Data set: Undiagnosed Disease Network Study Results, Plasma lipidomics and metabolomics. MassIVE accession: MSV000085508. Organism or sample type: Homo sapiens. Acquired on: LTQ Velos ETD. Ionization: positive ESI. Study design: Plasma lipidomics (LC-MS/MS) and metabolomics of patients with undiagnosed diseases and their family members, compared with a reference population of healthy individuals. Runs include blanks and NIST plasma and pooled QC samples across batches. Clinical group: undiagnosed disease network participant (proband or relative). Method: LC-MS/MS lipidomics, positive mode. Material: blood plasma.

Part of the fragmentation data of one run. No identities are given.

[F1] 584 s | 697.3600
mz <- c(511.2552, 599.5505, 612.3129, 615.1446, 623.0602, 637.2926, 638.3166, 639.3184, 653.1197, 654.6015, 660.6256, 678.6751, 679.4066, 680.4626)
intensity <- c(6, 3, 9, 18, 4, 100, 79, 9, 9, 3, 3, 3, 10, 7)

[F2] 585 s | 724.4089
mz <- c(310.8636, 621.2180, 637.5760, 638.7742, 639.4427, 642.7097, 649.7399, 650.5658, 663.4861, 664.2988, 665.4255, 666.4489, 706.5109, 707.5443)
intensity <- c(69, 35, 80, 29, 53, 96, 33, 47, 38, 32, 89, 100, 80, 71)

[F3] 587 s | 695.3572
mz <- c(453.3091, 457.0477, 521.4982, 527.5460, 546.3268, 554.8007, 567.6340, 575.4582, 613.2753, 630.4660, 639.4181, 648.5391, 676.9271, 677.6181)
intensity <- c(75, 23, 35, 25, 24, 24, 28, 35, 100, 26, 28, 22, 48, 66)

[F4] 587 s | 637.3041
mz <- c(337.0910, 363.2989, 393.1115, 413.1464, 449.3011, 469.2109, 525.2383, 581.3036)
intensity <- c(5, 2, 20, 2, 1, 3, 7, 100)

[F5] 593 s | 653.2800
mz <- c(329.0988, 369.0836, 385.1501, 447.1211, 541.1155, 568.0394, 571.1325, 593.3100, 597.1877, 621.3081)
intensity <- c(3, 76, 2, 20, 9, 2, 2, 1, 100, 3)

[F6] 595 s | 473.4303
mz <- c(130.9917, 149.1228, 173.1350, 191.1898, 198.1665, 209.1262, 226.1407, 227.1977, 228.1934, 244.0886, 286.2876, 314.2408, 315.3075, 417.2786)
intensity <- c(9, 9, 44, 13, 10, 19, 17, 8, 27, 100, 16, 6, 7, 16)

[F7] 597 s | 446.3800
mz <- c(244.2644, 297.2712, 341.2625, 361.1172, 364.0656, 365.1976, 373.2557, 386.2943, 388.2577, 389.1955, 403.0267, 428.3801, 429.3620, 430.0683)
intensity <- c(13, 12, 10, 27, 10, 11, 10, 100, 15, 15, 15, 57, 50, 43)

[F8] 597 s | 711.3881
mz <- c(100.1029, 128.9534, 181.0237, 261.1330, 282.7832, 368.6519, 369.1820, 447.1691, 528.4308, 559.5375, 621.3156, 630.1632, 640.1638, 643.8949)
intensity <- c(3, 12, 5, 5, 4, 4, 100, 21, 8, 4, 8, 4, 4, 4)

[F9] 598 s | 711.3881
mz <- c(369.1095, 431.4313, 447.2269, 591.4726, 608.3638, 623.4943, 626.1503, 627.2070, 629.2411, 638.6057, 651.1910, 652.6016, 653.3584, 693.5794)
intensity <- c(13, 2, 4, 3, 3, 2, 8, 5, 10, 2, 6, 21, 100, 3)

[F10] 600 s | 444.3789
mz <- c(230.2399, 283.7942, 311.3694, 333.3801, 358.7971, 360.1074, 362.2151, 363.0434, 385.7767, 402.0427, 426.3554, 427.2175, 428.3486, 434.3452)
intensity <- c(17, 36, 22, 27, 17, 50, 31, 70, 38, 21, 100, 23, 20, 20)

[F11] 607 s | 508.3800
mz <- c(181.0633, 369.1086, 421.2297, 422.9235, 423.9168, 425.8975, 426.9334, 448.1044, 449.3100, 450.2584, 451.0748, 452.1858, 490.1786, 491.3519)
intensity <- c(18, 25, 19, 41, 19, 22, 41, 31, 51, 21, 22, 17, 100, 50)

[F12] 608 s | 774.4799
mz <- c(671.2344, 687.2839, 688.3481, 689.3845, 690.2644, 692.3975, 693.1536, 714.5432, 715.3942, 716.2510, 717.2678, 730.4341, 756.3842, 757.4995)
intensity <- c(43, 100, 38, 66, 31, 32, 51, 22, 28, 37, 30, 26, 24, 36)

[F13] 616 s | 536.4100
mz <- c(104.1068, 124.9997, 128.9536, 149.0448, 184.0733, 281.0507, 299.0623, 415.0360, 536.4069)
intensity <- c(100, 2, 1, 1, 14, 3, 2, 2, 95)

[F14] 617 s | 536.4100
mz <- c(281.0518, 299.1416, 369.0180, 449.4278, 451.0509, 454.0923, 477.4968, 478.2307, 492.0466, 503.1251, 504.2231, 518.5625, 519.3531, 520.3112)
intensity <- c(28, 15, 10, 10, 16, 17, 17, 8, 8, 34, 6, 71, 100, 15)

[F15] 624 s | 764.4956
mz <- c(378.1702, 533.2803, 679.1447, 680.1091, 682.1941, 683.1356, 704.2796, 705.4215, 706.6784, 718.9551, 720.1784, 743.2244, 746.4591, 747.4561)
intensity <- c(20, 21, 100, 62, 50, 26, 54, 83, 33, 13, 20, 14, 47, 51)

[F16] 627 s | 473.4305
mz <- c(163.1225, 173.1215, 181.1890, 193.1757, 198.1911, 209.1553, 226.2702, 227.2088, 228.2095, 244.1605, 286.2408, 314.2343, 340.2709, 417.2737)
intensity <- c(27, 37, 16, 16, 31, 19, 18, 23, 92, 100, 80, 29, 17, 40)

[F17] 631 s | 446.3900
mz <- c(341.2786, 359.0867, 361.0105, 362.0717, 365.1765, 386.3327, 387.1745, 388.1610, 389.0848, 390.3407, 428.3873, 429.2490, 430.0669, 431.0068)
intensity <- c(11, 11, 22, 28, 26, 31, 13, 25, 18, 10, 62, 100, 81, 13)

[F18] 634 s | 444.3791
mz <- c(257.2151, 301.2944, 310.2886, 357.3652, 359.0702, 360.0625, 362.9558, 384.2117, 385.2036, 386.1985, 387.1436, 426.3244, 427.2961, 435.3531)
intensity <- c(24, 33, 38, 34, 89, 29, 83, 24, 40, 72, 41, 94, 100, 25)

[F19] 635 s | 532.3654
mz <- c(403.2245, 445.1472, 446.7868, 447.7071, 450.2997, 451.0186, 471.0927, 472.3150, 473.1761, 474.3432, 475.2596, 496.7177, 514.2419, 515.3423)
intensity <- c(7, 11, 23, 10, 10, 9, 8, 12, 26, 25, 7, 8, 42, 100)

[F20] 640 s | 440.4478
mz <- c(334.3767, 352.3140, 353.2220, 358.1937, 359.2069, 380.4400, 381.3766, 382.2868, 383.3281, 384.2825, 398.2194, 399.4410, 422.3141, 423.2688)
intensity <- c(5, 11, 8, 24, 11, 17, 7, 30, 9, 24, 10, 12, 89, 100)

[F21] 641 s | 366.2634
mz <- c(149.0346, 212.1666, 226.1983, 267.2363, 279.1898, 306.2063, 307.3285, 308.2673, 309.1921, 313.3708, 338.3226, 348.3839, 349.4145, 366.2683)
intensity <- c(6, 11, 10, 6, 100, 13, 22, 11, 9, 6, 5, 61, 59, 12)

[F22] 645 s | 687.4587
mz <- c(291.1889, 313.1743, 353.2614, 419.2844, 420.2582, 523.4767, 533.3624, 537.4041, 581.4006, 595.4418, 611.4578, 629.4623, 669.4998, 672.4825)
intensity <- c(2, 5, 2, 45, 3, 2, 30, 3, 16, 47, 19, 100, 11, 3)

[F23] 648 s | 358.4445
mz <- c(158.0869, 241.2551, 271.0261, 275.9605, 283.2032, 290.2477, 299.2120, 300.1739, 303.2319, 316.2786, 317.0468, 340.2545, 341.2783, 342.2411)
intensity <- c(14, 37, 15, 20, 24, 15, 26, 24, 13, 26, 29, 57, 100, 14)

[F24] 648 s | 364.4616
mz <- c(135.1159, 245.9807, 275.1901, 277.2727, 279.3212, 282.2099, 304.2934, 305.1983, 306.0465, 308.2715, 309.2024, 326.3079, 346.3870, 347.3700)
intensity <- c(10, 19, 14, 15, 17, 18, 19, 30, 19, 24, 10, 10, 100, 76)

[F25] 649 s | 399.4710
mz <- c(126.0343, 128.9533, 133.0995, 143.0103, 189.0171, 199.0733, 213.0546, 296.2950, 299.1623, 301.1411, 302.3541, 311.2954, 340.8819, 381.3189)
intensity <- c(8, 16, 11, 22, 11, 92, 100, 30, 14, 43, 8, 42, 13, 20)

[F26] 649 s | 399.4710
mz <- c(199.0923, 225.1573, 255.1653, 296.3486, 299.1495, 300.2459, 301.2318, 311.2978, 339.3799, 341.1035, 343.1996, 353.2791, 381.2694, 382.3242)
intensity <- c(20, 3, 5, 9, 100, 4, 10, 23, 2, 5, 2, 5, 11, 4)

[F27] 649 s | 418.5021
mz <- c(98.8852, 128.9516, 133.1738, 152.8624, 173.2057, 274.7241, 362.9536, 376.4557, 377.4590, 410.8838)
intensity <- c(2, 2, 2, 2, 2, 2, 2, 100, 21, 2)

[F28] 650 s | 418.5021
mz <- c(140.1333, 275.3228, 320.3809, 331.3705, 332.9305, 356.1382, 357.8495, 362.3268, 372.3172, 376.4532, 382.3241, 383.3419, 400.3922, 401.3444)
intensity <- c(6, 2, 2, 3, 3, 3, 18, 3, 2, 100, 2, 12, 19, 81)

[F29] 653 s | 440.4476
mz <- c(112.1368, 124.9219, 125.0659, 128.9535, 133.9829, 166.1458, 234.9602, 323.2266, 338.2788, 358.1509, 440.4480)
intensity <- c(2, 3, 3, 16, 3, 3, 2, 9, 3, 13, 100)

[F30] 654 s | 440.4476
mz <- c(308.3481, 323.2582, 353.4284, 354.9625, 358.3439, 359.2674, 380.2504, 381.2766, 382.2738, 383.2721, 384.3367, 399.3180, 422.4025, 423.4360)
intensity <- c(11, 17, 16, 21, 26, 18, 17, 43, 58, 20, 23, 84, 94, 100)

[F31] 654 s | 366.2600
mz <- c(92.9213, 128.9528, 144.9268, 164.9201, 261.2039, 307.2617, 331.3350, 349.3449, 356.1617)
intensity <- c(49, 96, 65, 90, 58, 96, 65, 100, 49)

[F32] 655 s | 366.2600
mz <- c(240.2191, 254.2969, 279.2314, 281.0135, 296.2712, 298.3520, 306.2351, 307.3150, 308.2665, 309.0932, 321.1287, 340.0352, 348.4010, 349.3959)
intensity <- c(6, 8, 100, 6, 7, 5, 11, 17, 12, 5, 6, 5, 49, 33)

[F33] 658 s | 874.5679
mz <- c(568.1225, 577.6039, 590.4408, 656.3593, 731.2798, 789.3311, 790.2664, 792.2774, 792.9451, 814.4000, 815.8235, 816.6088, 856.7655, 874.5806)
intensity <- c(23, 16, 13, 18, 24, 67, 35, 49, 22, 15, 22, 14, 70, 100)

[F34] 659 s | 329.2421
mz <- c(75.0485, 137.0836, 237.0937, 247.0462, 250.9889, 253.0959, 254.7701, 268.1823, 269.1611, 271.1775, 287.2385, 310.2897, 311.3009, 312.2615)
intensity <- c(6, 5, 5, 10, 11, 22, 10, 9, 13, 11, 8, 10, 100, 45)

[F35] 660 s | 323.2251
mz <- c(95.0962, 175.0377, 183.2141, 210.2623, 218.2549, 235.1763, 236.2365, 241.0579, 263.1233, 264.1451, 265.1277, 287.1225, 304.2356, 305.3315)
intensity <- c(6, 10, 8, 6, 7, 9, 18, 6, 40, 9, 15, 9, 6, 100)

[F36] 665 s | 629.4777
mz <- c(402.1158, 543.6418, 544.2538, 545.2728, 547.1315, 548.1652, 569.1412, 570.3088, 571.4437, 573.4020, 574.4311, 610.6038, 611.6082, 612.5728)
intensity <- c(11, 10, 23, 99, 100, 27, 45, 32, 26, 100, 36, 14, 31, 31)

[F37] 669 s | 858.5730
mz <- c(308.1575, 364.2050, 742.6335, 755.2503, 773.3685, 774.2591, 776.1118, 777.0851, 798.6310, 800.6424, 814.6608, 827.8194, 840.6121, 841.5851)
intensity <- c(32, 23, 19, 23, 100, 48, 52, 39, 26, 28, 45, 16, 64, 32)

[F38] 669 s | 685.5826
mz <- c(104.1062, 117.9688, 128.9532, 161.9494, 201.7909, 210.1853, 226.1824, 227.2113, 228.1971, 304.7220, 437.3749, 521.2061, 541.3239, 625.3735)
intensity <- c(15, 11, 30, 11, 13, 100, 21, 52, 12, 11, 19, 14, 21, 12)

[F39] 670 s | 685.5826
mz <- c(226.1871, 417.3929, 435.4325, 436.4023, 437.3635, 453.3291, 483.4320, 498.5291, 594.0994, 595.4432, 600.4139, 625.5770, 653.6887, 685.5751)
intensity <- c(5, 4, 16, 6, 23, 36, 8, 4, 4, 100, 5, 3, 4, 3)

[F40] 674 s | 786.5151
mz <- c(184.0514, 350.2680, 618.6204, 701.1141, 701.9606, 703.9615, 705.1669, 725.3483, 726.4642, 727.5148, 728.6572, 729.3887, 768.4915, 769.4808)
intensity <- c(100, 20, 33, 92, 51, 34, 55, 24, 28, 35, 36, 27, 50, 20)

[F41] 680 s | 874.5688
mz <- c(601.5090, 715.2909, 787.7676, 789.2206, 790.0248, 792.1905, 793.1190, 811.7479, 815.4267, 816.2863, 830.4905, 845.1017, 856.4713, 857.6846)
intensity <- c(21, 23, 26, 100, 76, 60, 26, 22, 40, 30, 46, 26, 96, 96)

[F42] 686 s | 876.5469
mz <- c(577.5005, 603.6979, 607.0377, 669.1840, 756.6047, 791.3176, 792.3862, 794.4221, 795.2075, 816.4680, 817.3354, 818.8251, 840.3931, 858.6614)
intensity <- c(38, 36, 21, 22, 35, 100, 48, 43, 39, 44, 59, 44, 21, 60)

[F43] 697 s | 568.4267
mz <- c(145.0079, 197.1103, 209.0857, 223.1129, 323.2105, 337.2383, 338.2157, 415.2660, 429.4328, 430.2585, 458.3634, 476.3070, 487.2522, 550.3619)
intensity <- c(2, 2, 3, 2, 2, 3, 37, 2, 5, 10, 3, 100, 2, 8)

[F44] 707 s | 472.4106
mz <- c(325.3882, 329.0704, 357.3793, 387.0893, 387.9560, 397.2711, 412.2141, 413.2241, 414.2720, 415.1315, 417.2253, 427.8956, 454.1585, 455.3582)
intensity <- c(36, 23, 23, 67, 25, 23, 34, 22, 80, 46, 51, 21, 100, 94)

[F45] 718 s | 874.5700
mz <- c(575.6255, 601.7308, 603.4259, 787.9794, 789.3961, 792.5864, 793.4871, 814.3300, 816.8778, 824.7562, 830.6340, 838.6075, 856.7217, 857.8456)
intensity <- c(25, 34, 23, 23, 100, 51, 26, 67, 65, 41, 26, 32, 54, 31)

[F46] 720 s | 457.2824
mz <- c(128.9534, 164.9225, 173.0334, 207.0977, 234.9174, 286.8623, 323.2256, 325.3100, 326.3133, 340.8826, 341.2359, 372.1645, 374.8581, 397.2586)
intensity <- c(43, 4, 5, 8, 7, 5, 100, 48, 46, 11, 38, 13, 10, 8)

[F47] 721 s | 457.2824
mz <- c(207.1255, 303.2092, 323.2811, 325.2428, 326.2930, 372.0670, 372.9959, 375.0508, 383.2678, 397.2259, 398.4224, 399.2463, 439.2483, 440.3258)
intensity <- c(12, 13, 29, 100, 65, 46, 15, 18, 8, 83, 14, 36, 19, 12)

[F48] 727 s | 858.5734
mz <- c(766.7745, 773.3002, 775.8660, 776.8553, 797.5292, 798.6140, 799.5769, 800.6281, 801.8248, 802.5573, 815.5582, 822.2133, 840.6874, 841.6149)
intensity <- c(45, 89, 36, 62, 36, 100, 70, 38, 32, 60, 46, 45, 75, 44)

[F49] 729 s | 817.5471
mz <- c(219.1531, 538.3477, 574.7014, 576.2634, 614.2595, 631.2134, 632.3110, 687.1996, 688.3727)
intensity <- c(10, 1, 2, 90, 1, 5, 100, 1, 19)

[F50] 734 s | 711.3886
mz <- c(457.3378, 568.4102, 622.2865, 623.3532, 624.3465, 625.5844, 626.4741, 629.1340, 643.3359, 651.0168, 651.8260, 653.3484, 654.2786, 693.1597)
intensity <- c(1, 2, 2, 10, 17, 2, 5, 2, 2, 1, 1, 100, 1, 2)

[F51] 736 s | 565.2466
mz <- c(159.1508, 215.1209, 223.0966, 241.1307, 243.1274, 271.1717, 279.0499, 335.1064, 453.0975, 509.1465)
intensity <- c(1, 4, 1, 4, 1, 11, 7, 18, 7, 100)

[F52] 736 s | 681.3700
mz <- c(459.7534, 546.5511, 561.5119, 596.1501, 599.2504, 599.9747, 621.4100, 622.3780, 623.4053, 639.2256, 639.8337, 645.0972, 663.1064, 664.6711)
intensity <- c(2, 3, 5, 12, 7, 3, 20, 100, 5, 5, 5, 2, 7, 3)

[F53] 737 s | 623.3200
mz <- c(147.1168, 148.1202, 190.1665, 239.0465, 244.9973, 295.1089, 296.1125, 321.0276, 377.0910, 378.0947, 433.1534, 434.1572, 435.1595, 623.3160)
intensity <- c(4, 2, 1, 2, 4, 2, 2, 2, 4, 3, 22, 34, 12, 100)

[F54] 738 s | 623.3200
mz <- c(242.2216, 271.2614, 272.2357, 273.2700, 335.2492, 336.2317, 337.2324, 433.2101, 434.2078, 435.2766, 510.2375, 511.2275, 566.3472, 567.3099)
intensity <- c(6, 6, 11, 6, 7, 10, 9, 21, 33, 7, 22, 35, 37, 100)

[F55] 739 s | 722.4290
mz <- c(184.1324, 586.4924, 621.3509, 636.7780, 638.1367, 639.7642, 640.8107, 662.5571, 664.4189, 665.2647, 678.3063, 686.4695, 704.4921, 705.5012)
intensity <- c(27, 26, 76, 33, 20, 38, 80, 54, 25, 26, 37, 32, 72, 100)

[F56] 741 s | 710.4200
mz <- c(122.8565, 143.9637, 272.2088, 336.1765, 382.2667, 457.4824, 510.1880, 511.1901, 566.2531, 567.2552, 622.3130, 623.3167, 625.4156, 691.9008)
intensity <- c(4, 4, 4, 4, 3, 4, 10, 14, 5, 14, 32, 100, 7, 4)

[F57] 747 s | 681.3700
mz <- c(262.3303, 381.2592, 501.4627, 517.2794, 538.3541, 596.3737, 599.1941, 600.2927, 621.2961, 622.3915, 623.4931, 624.6068, 637.2917, 663.3700)
intensity <- c(72, 23, 37, 25, 30, 91, 77, 38, 86, 100, 85, 34, 39, 61)

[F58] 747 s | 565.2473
mz <- c(215.2354, 241.2847, 243.0773, 271.2685, 279.0498, 335.1305, 453.1078, 480.0667, 481.1549, 483.3984, 509.1728, 546.7537, 547.6297, 548.5134)
intensity <- c(3, 2, 2, 10, 6, 21, 6, 2, 2, 6, 100, 2, 4, 3)

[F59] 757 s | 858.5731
mz <- c(565.8763, 720.5365, 770.7053, 773.2148, 773.9467, 776.2556, 777.0673, 798.2879, 799.4590, 800.7820, 813.8386, 814.7469, 840.5289, 841.2730)
intensity <- c(6, 100, 7, 28, 11, 10, 16, 21, 8, 14, 7, 13, 18, 7)

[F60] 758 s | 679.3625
mz <- c(578.8850, 592.8318, 594.1893, 597.2043, 597.8788, 616.4659, 618.4034, 619.4484, 621.3389, 623.5321, 634.3870, 635.4030, 661.5609, 662.5303)
intensity <- c(21, 23, 75, 23, 24, 20, 22, 32, 67, 28, 17, 34, 100, 31)
